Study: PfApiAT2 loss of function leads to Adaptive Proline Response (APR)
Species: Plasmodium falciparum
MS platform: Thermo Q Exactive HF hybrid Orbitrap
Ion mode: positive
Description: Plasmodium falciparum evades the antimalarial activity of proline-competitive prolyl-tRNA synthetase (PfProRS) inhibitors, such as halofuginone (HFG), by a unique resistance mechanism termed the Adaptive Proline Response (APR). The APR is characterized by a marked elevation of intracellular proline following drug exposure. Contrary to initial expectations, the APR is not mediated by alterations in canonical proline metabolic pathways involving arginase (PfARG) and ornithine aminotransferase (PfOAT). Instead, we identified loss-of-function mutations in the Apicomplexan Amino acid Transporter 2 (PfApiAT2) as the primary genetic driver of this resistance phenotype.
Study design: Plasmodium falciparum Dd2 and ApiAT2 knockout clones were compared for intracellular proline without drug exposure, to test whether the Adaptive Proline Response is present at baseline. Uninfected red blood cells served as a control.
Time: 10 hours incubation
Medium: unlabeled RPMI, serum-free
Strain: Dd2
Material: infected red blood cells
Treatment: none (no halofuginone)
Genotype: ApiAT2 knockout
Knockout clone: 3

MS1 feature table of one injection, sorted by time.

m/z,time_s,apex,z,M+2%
754.997,844,4.5e5,-,-
686.501,844,3.5e5,-,-
719.292,844,2.9e5,-,-
795.471,844,2.7e5,-,-
754.846,844,2.6e5,-,-
759.147,844,2.6e5,-,-
759.298,844,2.3e5,-,-
795.269,844,2.3e5,-,-
796.156,844,7.6e5,-,-
798.051,844,6.8e5,-,-
797.526,844,6.7e5,-,-
722.192,844,5.0e5,3,-
720.476,844,4.7e5,-,-
719.237,844,4.6e5,-,-
792.418,844,4.0e5,-,-
758.098,844,3.8e5,-,-
687.905,844,3.6e5,-,-
687.862,844,3.5e5,-,-
755.643,844,3.4e5,-,-
798.156,844,3.3e5,-,-
754.899,844,3.3e5,2,-
688.182,844,3.2e5,-,-
799.313,844,4.1e5,-,-
793.892,844,3.8e5,-,-
719.902,844,3.2e5,-,-
796.051,844,2.9e5,-,-
795.051,844,2.7e5,-,-
756.593,845,8.1e5,-,-
757.649,845,7.6e5,-,-
658.567,845,7.5e5,-,-
720.571,845,5.3e5,-,-
794.729,845,4.6e5,-,-
723.238,845,3.9e5,-,-
755.779,845,3.1e5,-,-
799.891,845,2.9e5,-,-
799.418,845,2.9e5,-,-
657.735,845,2.6e5,-,-
723.188,845,2.6e5,-,-
723.759,845,2.6e5,-,-
795.622,845,2.4e5,1,-
719.331,845,2.4e5,-,-
658.653,845,6.8e5,-,-
756.734,845,6.6e5,-,-
796.417,845,5.5e5,-,-
756.998,845,5.4e5,-,-
794.840,845,4.8e5,-,-
657.999,845,3.3e5,-,-
720.664,845,3.3e5,-,-
752.545,845,2.4e5,-,-
721.620,845,7.5e5,-,-
752.997,845,3.5e5,-,-
793.105,845,3.3e5,-,-
718.521,845,5.5e5,-,-
798.366,845,4.3e5,-,-
793.944,845,3.6e5,-,-
798.525,845,3.4e5,-,-
795.572,845,2.9e5,-,-
690.271,846,2.5e5,-,-
794.678,846,5.9e5,-,-
719.428,846,2.5e5,-,-
631.168,846,2.2e5,-,-
794.736,846,5.9e5,-,-
756.598,846,4.3e5,-,-
658.828,846,3.7e5,-,-
755.201,846,3.6e5,-,-
793.518,846,3.4e5,-,-
214.079,846,3.1e5,-,-
686.815,846,2.3e5,-,-
754.500,846,3.9e5,-,-
795.364,846,3.4e5,-,-
687.955,846,2.3e5,-,-
687.133,846,2.1e5,-,-
795.420,847,5.8e5,-,-
719.523,847,4.0e5,-,-
793.418,847,3.7e5,-,-
797.841,847,2.5e5,-,-
721.001,847,4.9e5,-,-
758.296,847,4.5e5,-,-
758.599,847,3.5e5,-,-
719.332,847,2.9e5,-,-
758.397,847,8.3e5,-,-
720.761,847,3.8e5,-,-
753.291,847,2.4e5,-,-
794.368,848,6.2e5,-,-
796.315,848,6.0e5,-,-
754.947,848,4.3e5,-,-
753.398,848,4.0e5,-,-
720.618,848,3.6e5,-,-
795.998,848,3.5e5,-,-
689.591,848,3.4e5,-,-
759.545,848,2.7e5,-,-
722.141,848,2.3e5,-,-
798.419,848,5.1e5,-,-
689.409,848,4.5e5,-,-
793.999,848,4.1e5,-,-
659.566,848,3.1e5,-,-
754.241,848,2.9e5,-,-
631.335,848,2.7e5,-,-
793.265,848,2.4e5,-,-
799.526,848,2.1e5,-,-
794.101,848,4.0e5,-,-
754.897,848,3.7e5,-,-
799.211,848,3.2e5,-,-
799.262,848,2.7e5,-,-
631.377,848,2.4e5,-,-
688.320,848,7.2e5,-,-
755.797,848,6.4e5,-,-
631.209,848,5.7e5,-,-
688.775,848,5.4e5,2,-
759.245,848,4.4e5,-,-
794.894,848,4.3e5,-,-
796.362,848,4.3e5,-,-
797.526,848,4.2e5,-,-
757.848,848,3.9e5,-,-
723.807,848,3.3e5,-,-
793.314,848,3.2e5,-,-
687.592,848,3.2e5,-,-
795.946,848,2.9e5,-,-
719.235,848,2.7e5,-,-
759.995,848,2.3e5,-,-
719.044,848,2.3e5,3,-
758.651,848,2.2e5,-,-
687.180,848,2.1e5,-,-
722.335,849,5.2e5,-,-
796.419,849,4.9e5,-,-
758.200,849,4.4e5,-,-
718.473,849,4.2e5,-,-
687.684,849,3.6e5,-,-
796.050,849,3.5e5,-,-
689.636,849,2.7e5,-,-
797.892,849,2.6e5,1,-
755.249,849,2.5e5,2,-
752.697,849,2.5e5,-,-
795.262,849,2.2e5,-,-
689.498,849,4.7e5,-,-
719.285,849,4.5e5,-,-
722.428,849,4.5e5,-,-
756.397,849,3.9e5,2,-
759.946,849,3.3e5,-,-
755.650,849,2.6e5,-,-
798.683,849,2.2e5,-,-
756.999,849,1.3e6,-,-
797.424,849,1.3e6,-,-
721.525,849,9.9e5,-,-
794.217,849,9.6e5,-,-
721.619,849,8.0e5,-,-
719.093,849,7.8e5,-,-
794.998,849,7.7e5,-,-
688.273,849,7.5e5,-,-
794.319,849,6.8e5,-,-
795.316,849,5.9e5,-,-
794.682,849,5.3e5,-,-
718.570,849,4.8e5,-,-
756.349,849,4.5e5,-,-
658.871,849,3.5e5,-,-
793.366,849,3.4e5,-,-
793.161,849,3.1e5,-,-
717.854,849,2.6e5,-,-
723.193,849,2.5e5,-,-
688.409,849,7.9e5,-,-
689.544,849,3.7e5,-,-
755.200,849,3.6e5,-,-
720.477,849,3.1e5,-,-
686.545,849,2.8e5,-,-
688.864,849,2.8e5,-,-
754.595,849,2.5e5,-,-
794.047,849,2.4e5,-,-
658.610,850,1.0e6,-,-
794.469,850,8.6e5,-,-
758.447,850,6.6e5,-,-
720.904,850,4.8e5,-,-
798.471,850,3.2e5,-,-
754.797,850,3.0e5,-,-
794.068,850,2.9e5,-,-
795.523,850,2.8e5,-,-
797.579,850,4.8e5,-,-
720.523,850,4.4e5,-,-
755.095,850,4.1e5,-,-
723.286,850,3.3e5,-,-
720.665,850,3.2e5,-,-
687.861,850,3.1e5,-,-
723.142,850,2.3e5,-,-
757.797,850,2.2e5,-,-
795.469,851,3.0e5,-,-
796.841,851,9.4e5,-,-
758.147,851,4.5e5,2,-
798.362,851,4.2e5,-,-
754.395,851,3.0e5,-,-
689.360,851,2.8e5,-,-
754.251,851,3.1e5,-,-
799.207,851,2.3e5,-,-
658.480,851,2.2e5,-,-
798.419,851,6.8e5,-,-
722.284,851,6.1e5,-,-
721.666,851,5.3e5,-,-
798.104,851,4.0e5,-,-
793.417,851,3.5e5,-,-
755.149,851,3.3e5,-,-
717.714,851,2.9e5,-,-
631.376,851,2.7e5,-,-
760.245,851,2.5e5,-,-
794.946,851,2.5e5,-,-
658.872,851,2.2e5,-,-
689.589,851,2.2e5,-,-
719.096,852,4.0e5,-,-
755.595,852,2.6e5,-,-
722.240,852,4.6e5,1,-
756.748,852,2.5e5,-,-
799.048,852,2.4e5,-,-
795.101,852,2.4e5,-,-
658.435,852,2.3e5,-,-
631.295,852,2.2e5,-,-
798.315,852,6.8e5,1,-
687.906,852,3.1e5,-,-
755.398,852,3.0e5,-,-
799.365,852,2.4e5,-,-
798.157,852,5.1e5,-,-
758.349,852,4.7e5,2,-
688.318,852,4.3e5,2,-
799.941,852,3.5e5,-,-
756.687,852,3.3e5,-,-
794.622,852,3.2e5,-,-
755.297,852,2.9e5,2,-
797.739,852,2.9e5,-,-
754.344,852,2.8e5,-,-
723.666,852,2.3e5,-,-
796.051,853,2.3e5,-,-
720.760,853,2.3e5,-,-
658.828,853,2.2e5,-,-
720.952,853,2.2e5,-,-
758.199,853,6.3e5,1,-
796.104,853,4.2e5,-,-
794.732,853,2.7e5,-,-
758.299,853,6.3e5,-,-
794.468,853,5.6e5,-,-
753.599,853,2.8e5,1,-
759.553,853,2.4e5,-,-
799.106,853,2.1e5,-,-
794.523,853,3.2e5,-,-
756.248,853,2.5e5,-,-
754.846,853,2.3e5,-,-
794.890,853,2.1e5,-,-
722.190,854,3.9e5,-,-
759.245,854,3.8e5,-,-
723.332,854,2.9e5,-,-
756.446,854,3.9e5,2,-
720.475,854,2.7e5,-,-
756.998,854,4.5e5,-,-
794.113,854,3.2e5,-,-
796.317,854,2.6e5,-,-
793.469,854,2.4e5,-,-
796.732,855,3.4e5,-,-
722.333,855,4.0e5,-,-
758.198,855,3.8e5,-,-
797.578,855,2.5e5,-,-
720.621,855,2.5e5,-,-
798.628,855,2.1e5,-,-
797.893,855,2.5e5,-,-
794.996,855,2.4e5,-,-
721.621,856,4.7e5,-,-
756.545,856,3.8e5,-,-
754.447,856,3.0e5,-,-
658.697,856,2.5e5,-,-
755.553,856,2.4e5,-,-
631.125,856,2.2e5,-,-
722.143,856,4.7e5,3,-
795.523,856,2.1e5,-,-
658.826,856,4.3e5,-,-
796.313,857,4.0e5,-,-
756.697,857,3.3e5,-,-
758.348,857,3.2e5,-,-
759.449,857,2.5e5,-,-
799.524,857,2.1e5,-,-
798.578,857,2.7e5,-,-
797.946,857,2.2e5,-,-
688.727,857,4.6e5,-,-
799.260,857,4.0e5,-,-
757.549,857,9.5e5,-,-
794.317,857,4.6e5,-,-
796.626,857,2.3e5,-,-
794.166,858,3.1e5,-,-
760.047,858,2.5e5,-,-
688.500,858,6.8e5,-,-
722.381,858,3.8e5,-,-
796.418,858,3.1e5,-,-
757.699,858,2.6e5,-,-
794.266,858,5.1e5,-,-
794.469,858,3.5e5,1,-
794.680,858,2.2e5,-,-
721.191,859,8.5e5,1,-
796.843,859,5.5e5,-,-
796.733,859,2.5e5,-,-
794.367,859,3.5e5,-,-
756.398,859,2.7e5,-,-
759.498,859,2.7e5,-,-
797.576,859,2.4e5,-,-
722.428,859,2.2e5,-,-
214.081,859,4.2e5,-,-
755.101,859,3.7e5,1,-
658.654,859,3.6e5,-,-
214.079,859,3.5e5,-,-
794.216,859,2.6e5,-,-
754.446,859,2.6e5,-,-
758.548,859,3.1e5,-,-
720.238,860,2.4e5,-,-
796.159,860,3.5e5,-,-
758.498,860,3.0e5,-,-
720.997,860,2.5e5,-,-
758.448,861,2.6e5,-,-
756.347,862,3.2e5,-,-
797.422,862,3.9e5,-,-
74.096,862,1.0e6,-,-
757.199,862,8.8e5,-,-
658.827,862,2.6e5,-,-
794.468,862,2.6e5,-,-
759.647,863,2.3e5,-,-
759.298,863,2.2e5,-,-
794.570,863,4.2e5,-,-
797.895,864,3.6e5,-,-
760.047,864,2.3e5,-,-
759.996,864,2.2e5,-,-
797.209,864,6.8e5,-,-
758.299,864,3.7e5,-,-
721.523,864,2.9e5,-,-
757.499,864,4.9e5,-,-
797.366,864,3.5e5,-,-
756.495,865,3.0e5,-,-
186.213,865,2.4e5,-,-
756.299,865,2.1e5,-,-
758.150,865,3.5e5,-,-
722.383,866,2.7e5,-,-
794.168,866,2.7e5,-,-
757.648,866,2.2e5,-,-
757.047,866,2.1e5,-,-
795.520,866,2.1e5,1,-
757.198,866,7.1e5,-,-
798.001,866,2.8e5,-,-
794.519,866,2.1e5,-,-
772.402,866,2.2e5,-,-
799.309,866,2.2e5,-,-
688.773,866,2.2e5,-,-
798.419,867,2.6e5,-,-
215.089,867,2.6e5,-,-
688.409,868,3.9e5,-,-
722.238,868,2.3e5,-,-
758.099,868,2.1e5,-,-
798.105,868,2.7e5,-,-
688.365,868,2.4e5,-,-
721.047,868,2.4e5,-,-
758.299,870,2.3e5,-,-
794.165,870,2.9e5,-,-
735.814,870,2.1e5,-,-
721.286,871,5.4e5,-,-
186.213,871,2.7e5,-,-
735.861,871,2.4e5,-,-
798.211,872,3.7e5,-,-
797.948,872,2.3e5,-,-
794.367,872,3.2e5,-,-
758.399,873,3.4e5,-,-
757.048,873,3.1e5,-,-
721.144,873,2.9e5,-,-
688.545,873,2.5e5,-,-
757.496,873,3.2e5,-,-
756.300,873,2.3e5,-,-
758.149,873,2.2e5,-,-
772.853,873,2.2e5,-,-
74.096,873,1.2e6,-,-
722.430,873,3.4e5,-,-
722.144,873,2.3e5,-,-
756.445,874,2.4e5,-,-
797.315,874,4.1e5,-,-
796.894,874,2.8e5,-,-
74.096,875,1.4e6,-,-
722.191,875,2.3e5,-,-
735.861,875,3.4e5,-,-
798.103,875,2.4e5,-,-
735.764,876,4.3e5,-,-
772.603,876,3.9e5,-,-
721.429,876,3.5e5,-,-
772.553,877,4.2e5,-,-
794.416,877,2.7e5,-,-
794.267,877,2.5e5,-,-
772.452,877,2.5e5,-,-
688.409,877,2.2e5,1,-
757.249,877,4.3e5,-,-
772.501,877,4.3e5,-,-
721.287,877,3.2e5,-,-
772.703,877,2.6e5,-,-
794.517,877,2.5e5,-,-
702.458,877,3.2e5,-,-
772.754,877,2.5e5,-,-
797.314,878,4.2e5,1,-
721.238,878,3.3e5,-,-
74.096,878,1.3e6,-,-
735.812,878,2.8e5,-,-
798.101,878,2.2e5,-,-
796.946,878,4.7e5,1,-
721.191,878,4.7e5,-,-
735.719,878,2.3e5,1,-
794.215,880,2.3e5,-,-
